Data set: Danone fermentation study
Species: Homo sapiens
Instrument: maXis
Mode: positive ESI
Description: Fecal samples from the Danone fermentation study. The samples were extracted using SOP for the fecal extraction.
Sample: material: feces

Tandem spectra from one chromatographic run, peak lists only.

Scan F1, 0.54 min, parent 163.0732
#m/z, Intensität
82.0108, 543
85.0599, 889
105.0348, 1308
117.9753, 1160
118.0414, 494
127.0617, 568
160.9883, 716
163.0753, 9999

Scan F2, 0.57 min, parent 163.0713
#m/z, Intensität
103.0377, 957
104.9288, 428
105.0084, 428
105.0322, 9999
115.0766, 630
119.9744, 604
131.0380, 554
140.0271, 1008
141.0303, 756
150.9635, 453
153.0972, 604
161.0358, 579
163.0732, 7807

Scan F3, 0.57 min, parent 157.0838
#m/z, Intensität
81.0721, 627
97.0668, 798
98.0073, 712
99.0424, 1196
106.9907, 655
115.9588, 456
123.9839, 969
128.9471, 570
133.9735, 655
134.9760, 627
139.0269, 541
139.1084, 684
146.9761, 598
150.9873, 570
157.0829, 9999

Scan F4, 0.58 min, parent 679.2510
#m/z, Intensität
337.1039, 4670
338.1074, 566
365.1357, 9999
366.1408, 1697
367.1460, 409

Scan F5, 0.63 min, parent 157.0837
#m/z, Intensität
86.0959, 503
97.0307, 1027
99.0430, 524
125.0026, 1321
128.0410, 755
133.9719, 335
140.0419, 503
141.0873, 440
148.0266, 461
157.0824, 9999

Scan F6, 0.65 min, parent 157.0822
#m/z, Intensität
83.0812, 702
97.0262, 2556
104.0308, 702
105.0388, 787
115.9654, 702
116.9778, 562
120.9505, 562
121.0277, 3203
139.0372, 2331
142.9828, 787
146.0452, 899
157.0847, 9999

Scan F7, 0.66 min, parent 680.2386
#m/z, Intensität
337.1052, 4133
338.1054, 1152
365.1366, 9999
366.1396, 1769
367.1344, 534

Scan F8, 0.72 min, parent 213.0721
#m/z, Intensität
84.9607, 1153
105.0310, 1634
105.0710, 929
114.0201, 801
137.0908, 737
141.0578, 737
143.9812, 769
146.0411, 705
149.0602, 737
150.0552, 1410
153.0356, 833
157.0273, 737
169.0593, 737
174.9974, 1153
179.0654, 801
188.9628, 801
190.1737, 865
194.0723, 673
206.0299, 1153
211.0043, 1058
211.0927, 705
213.0725, 9999

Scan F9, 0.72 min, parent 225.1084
#m/z, Intensität
95.0855, 671
122.0615, 1086
136.9297, 1086
151.0363, 799
161.9072, 639
165.0499, 1182
174.9070, 1086
175.0318, 895
177.0521, 926
178.0604, 1341
181.0323, 799
182.0780, 639
183.9828, 1310
184.0648, 671
187.0889, 1214
191.9677, 607
198.9612, 639
203.0452, 671
206.0806, 1341
207.0615, 831
207.9929, 895
225.1104, 9999

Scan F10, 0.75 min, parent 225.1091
#m/z, Intensität
81.0696, 766
105.0335, 544
111.0796, 443
112.0420, 443
151.0484, 403
154.9831, 565
156.9793, 423
166.0550, 544
167.0187, 544
167.0716, 423
189.0969, 423
195.0674, 846
195.9681, 464
197.0119, 948
198.0659, 423
203.0469, 403
204.0997, 605
204.9586, 403
206.9792, 443
208.0955, 746
212.0482, 544
225.1086, 9999

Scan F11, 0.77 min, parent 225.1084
#m/z, Intensität
79.0510, 781
105.0052, 1094
117.9789, 750
140.9925, 656
168.9941, 750
173.9996, 1094
174.9870, 687
177.0682, 656
177.9812, 750
178.1191, 1031
178.9976, 1312
179.0777, 656
182.0892, 719
189.0210, 1031
193.0098, 750
195.0468, 1031
195.1335, 875
201.0366, 812
206.0361, 687
206.0806, 656
217.0496, 1125
225.1089, 9999

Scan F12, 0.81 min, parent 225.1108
#m/z, Intensität
105.0330, 1339
119.0822, 435
126.0559, 435
140.8978, 645
142.0734, 452
147.0555, 613
161.0635, 387
162.0857, 403
163.1104, 581
167.0209, 484
169.0246, 500
176.0700, 371
179.0468, 355
184.9901, 403
186.0285, 355
197.0874, 597
197.9359, 387
200.9658, 419
206.0662, 403
207.0628, 629
222.0264, 452
225.1091, 9999

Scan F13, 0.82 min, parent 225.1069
#m/z, Intensität
127.0083, 688
135.0301, 1082
138.9629, 557
143.9294, 787
153.0646, 918
154.9092, 688
172.1234, 1344
172.9319, 525
177.0013, 688
177.9771, 721
181.0555, 1476
184.9684, 590
186.0575, 787
189.0543, 787
193.0024, 655
193.0942, 754
201.9202, 721
222.8180, 525
225.1096, 9999

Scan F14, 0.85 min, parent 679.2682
#m/z, Intensität
337.1044, 4389
338.1108, 1203
365.1352, 9999
366.1412, 1732
367.1362, 413

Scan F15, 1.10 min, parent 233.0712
#m/z, Intensität
95.0328, 4899
99.0458, 4899
105.0297, 9999
141.0866, 4509
163.0731, 6269
173.0840, 4899
177.9792, 3529
178.9981, 4115
191.9420, 3135
197.0147, 8230
198.0051, 4702
200.0618, 4509
201.0093, 4899
209.0603, 5293
209.9835, 3920
215.0227, 7447

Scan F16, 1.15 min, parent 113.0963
#m/z, Intensität
86.0974, 3537
93.0047, 3076
96.0806, 2614
113.0956, 9999

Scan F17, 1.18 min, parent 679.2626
#m/z, Intensität
337.1041, 6972
338.1102, 1138
365.0798, 587
365.1356, 9999
366.1386, 2854
367.1418, 688
455.0359, 413

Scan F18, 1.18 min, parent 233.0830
#m/z, Intensität
79.0584, 6459
95.0463, 5206
105.0321, 7913
106.0468, 4583
121.0984, 5000
141.0923, 8126
153.0890, 9373
158.0231, 5623
159.1915, 5623
164.9688, 5416
170.0284, 5833
179.0051, 4790
197.0150, 5206
197.0912, 4373
198.9685, 5206
200.0597, 5833
204.0179, 5623
209.0434, 5623
211.7577, 3750
218.0698, 9999
221.0428, 6873
231.0513, 4790

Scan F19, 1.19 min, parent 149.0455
#m/z, Intensität
105.0336, 9999
106.0366, 714
108.9587, 986
122.0192, 646
126.0450, 1837

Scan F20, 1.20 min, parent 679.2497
#m/z, Intensität
337.1013, 4245
338.1040, 1144
363.1792, 407
365.1348, 9999
366.1420, 2059

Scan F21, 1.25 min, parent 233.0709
#m/z, Intensität
82.9798, 3898
105.0318, 6272
117.0351, 3049
135.1136, 3898
145.0479, 4913
148.0476, 4746
159.9790, 5251
166.9951, 3898
168.9250, 3049
169.0212, 3220
178.9986, 2882
185.9854, 3727
186.9656, 5591
195.0629, 3220
197.0130, 3898
198.0201, 3727
206.1670, 4068
212.0448, 3898
213.0658, 4913
215.0237, 9999
227.9661, 3390
228.0248, 4068

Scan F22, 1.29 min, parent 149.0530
#m/z, Intensität
93.8595, 584
103.0576, 912
105.0325, 9999
106.0359, 876
106.9462, 876
118.9974, 876
119.0379, 1241
126.0422, 1168
130.0072, 876
132.0036, 730
141.0408, 584

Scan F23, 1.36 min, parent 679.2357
#m/z, Intensität
337.1056, 5024
338.1148, 512
365.1348, 9999
366.1365, 1800

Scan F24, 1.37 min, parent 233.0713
#m/z, Intensität
105.0326, 9999
146.0572, 2286
160.9900, 3048
164.9876, 2001
193.0181, 2571
197.0075, 4096
202.9652, 2095
209.0678, 5906
215.0160, 2095
217.0196, 2381
217.1118, 2190
220.0641, 2381
230.9964, 3238

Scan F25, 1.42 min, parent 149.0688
#m/z, Intensität
77.0413, 683
105.0320, 9999
106.0342, 559
108.0216, 869
134.9961, 683

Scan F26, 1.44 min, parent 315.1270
#m/z, Intensität
105.0333, 1072
149.0596, 9999
150.0645, 1409

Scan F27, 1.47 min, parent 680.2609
#m/z, Intensität
337.1039, 5795
338.1046, 1081
365.1355, 9999
366.1424, 2302

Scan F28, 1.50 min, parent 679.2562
#m/z, Intensität
337.0624, 403
337.1033, 5864
338.1068, 926
365.1344, 9999
366.1384, 2008
367.1367, 531

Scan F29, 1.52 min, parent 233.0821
#m/z, Intensität
105.0349, 793
153.0775, 671
168.1733, 589
171.0961, 427
173.0564, 427
179.0032, 793
215.0160, 1036
233.0788, 9999

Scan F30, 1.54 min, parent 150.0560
#m/z, Intensität
84.9634, 1337
88.0134, 1083
105.0027, 1401
105.0309, 9999
127.0356, 1847
132.0049, 4206
143.9797, 1847
150.0596, 7326

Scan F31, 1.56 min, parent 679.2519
#m/z, Intensität
337.1037, 6284
338.1011, 676
365.1360, 9999
366.1425, 3086
367.1461, 470

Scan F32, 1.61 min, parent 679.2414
#m/z, Intensität
337.1051, 4965
338.1045, 1193
339.1112, 453
365.1355, 9999
366.1367, 2353
367.1369, 487

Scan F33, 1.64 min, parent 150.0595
#m/z, Intensität
84.9584, 951
89.0595, 722
105.0017, 761
105.0317, 9999
106.0371, 1634
107.0289, 722
109.0609, 988
116.0616, 951
116.9599, 1027
122.0233, 1027
126.9239, 912
130.9685, 951
132.0065, 1407
144.9786, 608
150.0623, 6271

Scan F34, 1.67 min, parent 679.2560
#m/z, Intensität
337.1030, 7719
338.1053, 1622
365.1364, 9999
366.1385, 1810

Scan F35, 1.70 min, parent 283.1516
#m/z, Intensität
83.0848, 669
99.0429, 803
109.0600, 936
153.0932, 1003
159.0449, 602
163.1525, 736
164.0398, 769
167.0106, 1103
170.0503, 870
170.9962, 803
181.0544, 1103
193.0746, 836
215.0068, 736
227.0202, 635
231.1397, 803
236.9068, 903
242.9796, 1037
262.0065, 1037
269.0391, 836
273.0869, 936
281.0330, 669
283.1552, 9999

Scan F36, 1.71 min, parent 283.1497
#m/z, Intensität
95.0860, 568
105.0324, 1242
123.0436, 547
128.9902, 737
135.1127, 611
137.1334, 632
140.0410, 590
153.0916, 484
174.0687, 1053
178.0398, 758
181.0313, 484
192.0688, 505
221.0539, 547
225.0974, 695
230.0140, 674
240.9797, 484
255.0413, 695
261.0563, 674
266.1766, 358
267.0542, 421
268.0652, 421
283.1494, 9999

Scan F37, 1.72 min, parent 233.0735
#m/z, Intensität
105.0323, 8437
136.0083, 3437
147.0917, 2968
151.0667, 3593
161.0566, 4218
175.0303, 2968
179.0040, 7812
197.0091, 5153
201.9280, 3906
208.9491, 2500
215.0249, 9999
216.0787, 3125
229.0537, 4218

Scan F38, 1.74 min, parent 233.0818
#m/z, Intensität
94.0711, 2759
105.0324, 8280
109.0620, 9999
124.0471, 6035
160.9858, 4482
161.1139, 3795
164.9836, 3450
169.0794, 3623
169.9217, 5172
176.0300, 3795
178.9944, 3278
179.0986, 3795
189.0244, 4827
190.1153, 4140
197.0099, 4482
209.0702, 6207
211.0054, 4482
215.0230, 4654
216.0694, 3795

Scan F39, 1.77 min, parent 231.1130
#m/z, Intensität
105.0304, 4928
130.9912, 3769
135.9716, 3043
143.0688, 3769
146.0549, 2754
154.0614, 3188
158.0889, 9999
161.0929, 2898
168.0859, 3043
178.9689, 3912
179.0016, 3623
179.1043, 2609
187.0087, 2754
188.0603, 3623
196.0781, 4492
196.9903, 3623
198.1222, 3043
209.0656, 2754
214.0780, 5361
215.0252, 5797
216.9677, 3623
227.0130, 2898

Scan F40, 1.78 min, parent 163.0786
#m/z, Intensität
85.0263, 1438
105.0320, 9999
127.9750, 3150
153.0035, 1096
153.0405, 1713

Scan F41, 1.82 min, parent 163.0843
#m/z, Intensität
105.0341, 8682
106.0330, 6579
107.0775, 5262
116.9731, 6840
119.0931, 9999
127.0411, 8417
127.1073, 8156
131.0119, 6314
143.0087, 4737
153.0542, 8156

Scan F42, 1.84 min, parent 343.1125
#m/z, Intensität
105.0334, 1554
106.0402, 799
163.0754, 9999
164.0780, 1665
193.0474, 477
235.0611, 411
289.0631, 521
343.1165, 910

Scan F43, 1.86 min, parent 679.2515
#m/z, Intensität
337.1047, 5517
338.1132, 997
365.1344, 9999
366.1358, 2058

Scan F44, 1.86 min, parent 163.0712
#m/z, Intensität
105.0328, 8090
117.9792, 537
123.0776, 597
135.0406, 657
139.0281, 776
139.9809, 597
142.0641, 1075
161.0214, 1164
163.0749, 9999

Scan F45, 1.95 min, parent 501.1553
#m/z, Intensität
133.0515, 1404
161.0109, 1130
180.0641, 1096
203.0190, 1027
213.1194, 925
241.1520, 1096
251.1223, 1164
255.0060, 856
277.0836, 1130
281.1442, 856
285.1640, 959
293.1246, 856
311.0104, 856
317.9869, 959
321.1293, 1301
337.1010, 1404
350.3706, 993
388.0092, 1027
388.1225, 1061
407.1597, 993
471.1216, 1027
501.1592, 9999

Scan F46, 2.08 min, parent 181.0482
#m/z, Intensität
93.0332, 734
94.0626, 978
97.9905, 2263
101.0246, 795
111.9978, 948
112.0444, 734
113.9604, 887
118.9730, 795
122.0299, 765
123.0706, 673
130.0039, 1131
131.9794, 734
135.0816, 887
137.0931, 642
138.0332, 765
146.0240, 1499
152.0572, 795
153.0539, 917
158.0501, 765
163.0207, 887
163.0736, 1682
181.0512, 9999

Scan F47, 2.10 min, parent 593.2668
#m/z, Intensität
97.0227, 726
149.1017, 655
231.0486, 820
251.1235, 9999
252.1350, 1124
255.1251, 702
267.1223, 679
279.1257, 1545
281.1094, 796
281.1393, 1311
283.9753, 773
315.1005, 820
321.1248, 773
337.1026, 3559
338.1069, 1405
358.9428, 655
365.1305, 2178
417.0868, 1100
430.9134, 655
439.9792, 843
458.0562, 655
476.9780, 702

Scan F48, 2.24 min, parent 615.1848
#m/z, Intensität
301.0723, 1487
337.1047, 9999
338.1077, 2641

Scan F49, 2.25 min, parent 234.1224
#m/z, Intensität
110.9807, 3824
111.0015, 3824
111.0457, 3529
112.9216, 3677
123.0822, 5147
142.0622, 4116
147.1132, 5439
149.0591, 9999
150.0681, 3677
150.9682, 4264
172.0564, 3529
177.0067, 5883
179.0999, 7205
179.1432, 3677
201.0163, 3677
210.0697, 4264
215.0141, 3677
220.1970, 5295
222.0797, 4116
223.0944, 3677
229.0400, 3677
234.1251, 3824

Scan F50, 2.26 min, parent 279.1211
#m/z, Intensität
92.0532, 1029
105.0363, 468
108.0434, 2024
124.0867, 8231
125.0882, 678
156.0103, 4420
157.0116, 982
159.0535, 409
167.0726, 737
174.0258, 643
186.0323, 2151
187.0370, 421
204.0446, 9999
205.0458, 912
206.0326, 795
213.1147, 701

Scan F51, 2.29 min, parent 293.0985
#m/z, Intensität
85.0264, 777
111.0740, 1149
115.0497, 980
131.0905, 1182
139.0425, 912
150.9811, 1621
162.0307, 1014
180.0934, 878
186.0880, 980
189.1010, 777
203.0274, 810
207.9781, 878
215.0237, 1993
216.1245, 980
230.9446, 810
241.0571, 1284
243.0568, 946
265.1390, 946
276.1705, 878
285.0583, 1487
286.1237, 1149
293.0977, 9999

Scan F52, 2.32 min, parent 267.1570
#m/z, Intensität
86.0985, 350
91.0567, 413
96.0503, 563
97.0620, 413
102.0533, 413
116.0651, 350
123.0458, 400
127.1145, 601
149.0939, 388
153.9853, 388
172.0867, 425
180.1150, 400
185.1207, 475
187.0770, 550
197.0166, 688
204.0785, 513
215.0187, 350
229.8020, 350
249.1096, 3391
250.1123, 864
250.1525, 413
267.1558, 9999

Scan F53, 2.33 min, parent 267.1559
#m/z, Intensität
117.0741, 884
121.0617, 534
165.0544, 534
169.0833, 644
175.1151, 755
187.1022, 681
189.0913, 1307
196.0842, 663
197.1147, 479
207.0941, 552
219.0671, 497
221.0810, 847
229.0596, 497
234.0789, 644
238.9100, 479
239.9488, 737
240.0747, 460
243.9863, 552
249.1138, 1952
249.1468, 460
250.1196, 829
267.1585, 9999

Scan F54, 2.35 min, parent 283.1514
#m/z, Intensität
102.9645, 417
105.0322, 489
123.0819, 646
133.0986, 445
135.1144, 460
152.0627, 445
154.0373, 388
163.1447, 402
175.0394, 934
211.0460, 417
223.7866, 618
234.0592, 503
239.0690, 431
242.0467, 532
245.0986, 460
252.0583, 474
264.2225, 460
265.1094, 632
265.1379, 876
266.1440, 560
281.1383, 2198
283.1506, 9999

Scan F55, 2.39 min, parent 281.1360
#m/z, Intensität
79.0573, 461
111.1175, 940
127.0684, 620
135.0804, 496
151.0818, 443
160.9426, 479
189.0913, 496
193.9063, 514
197.0203, 532
215.0239, 1117
225.1096, 514
229.0766, 585
242.1488, 550
251.0752, 727
252.9313, 532
253.8484, 550
255.0496, 461
263.0540, 674
263.1191, 567
265.1364, 780
279.0964, 532
281.1348, 9999

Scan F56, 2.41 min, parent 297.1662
#m/z, Intensität
105.0328, 918
119.0850, 689
145.0480, 501
180.9979, 564
197.0116, 981
197.1953, 501
206.0848, 501
208.0386, 584
211.0741, 480
217.1665, 543
219.1587, 605
226.0878, 501
239.1255, 522
253.0010, 564
257.0853, 626
275.2614, 856
277.2188, 501
280.1038, 626
281.0856, 543
284.0723, 1023
295.1454, 1169
297.1666, 9999

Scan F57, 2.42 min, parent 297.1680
#m/z, Intensität
102.0972, 860
123.0441, 1369
125.0581, 1019
127.0757, 955
131.0832, 860
134.9447, 923
145.1038, 892
155.1440, 828
211.0763, 1401
213.1131, 923
222.0324, 892
225.0927, 955
239.2478, 892
248.0775, 1178
249.0459, 1019
267.0495, 1592
269.0879, 892
272.0675, 1146
274.7849, 1019
278.1039, 1051
295.1519, 955
297.1672, 9999

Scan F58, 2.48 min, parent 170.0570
#m/z, Intensität
88.9530, 197
99.0466, 180
109.0272, 226
109.0654, 141
123.1210, 288
127.0374, 2352
133.0138, 209
133.1001, 175
138.0667, 237
151.1080, 299
153.8949, 169
155.0347, 3401
156.0344, 327
159.0650, 180
160.0383, 333
170.0568, 9999

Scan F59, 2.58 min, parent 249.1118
#m/z, Intensität
105.0344, 567
106.0399, 745
115.0580, 496
118.0801, 532
119.0872, 514
129.0688, 868
133.0485, 496
142.0775, 727
145.0176, 550
145.0647, 762
156.0576, 514
159.0804, 1152
161.0997, 904
167.1068, 674
171.0802, 514
188.0840, 993
189.1228, 514
199.0674, 709
209.0255, 532
216.0760, 514
219.1043, 851
249.1116, 9999

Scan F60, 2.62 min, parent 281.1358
#m/z, Intensität
90.9693, 252
116.9808, 229
123.0435, 244
125.0502, 259
135.0788, 412
139.0358, 542
147.0412, 214
165.0900, 465
166.0963, 465
171.0999, 221
188.0565, 229
204.0487, 244
204.0737, 236
205.0955, 313
219.0393, 236
227.9834, 214
254.0525, 198
263.1261, 282
265.1428, 359
279.1197, 374
279.2260, 259
281.1356, 9999

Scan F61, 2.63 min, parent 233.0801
#m/z, Intensität
105.0329, 1999
109.0984, 769
125.0953, 538
145.0985, 564
161.0551, 513
178.0224, 615
179.0223, 461
187.0835, 436
193.0572, 718
194.9650, 590
197.0184, 538
198.1495, 743
203.0637, 564
209.0634, 692
213.1133, 718
216.1501, 871
219.0219, 948
223.0070, 666
226.0808, 820
233.0775, 9999

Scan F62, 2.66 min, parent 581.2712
#m/z, Intensität
139.0151, 573
149.0592, 599
194.0517, 484
252.1404, 573
265.1072, 1121
265.1387, 3527
266.1338, 649
267.1558, 6459
268.1626, 777
269.1696, 624
283.1534, 637
337.1039, 9999
338.1063, 1821
339.1212, 777
339.1855, 586
365.1277, 649
366.1426, 675
403.1678, 548
419.1122, 471
437.1458, 624
579.1561, 637
579.2654, 942

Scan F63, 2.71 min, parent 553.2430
#m/z, Intensität
159.0784, 343
233.0908, 270
237.1067, 284
249.1105, 3662
250.1093, 379
267.1196, 970
283.1520, 328
291.1238, 401
293.1009, 335
295.1415, 460
316.8856, 270
337.1052, 1036
338.1229, 372
409.1435, 263
409.8477, 292
437.2444, 503
453.0973, 350
495.2469, 1444
496.2449, 306
499.2018, 299
507.1265, 467
553.2477, 9999
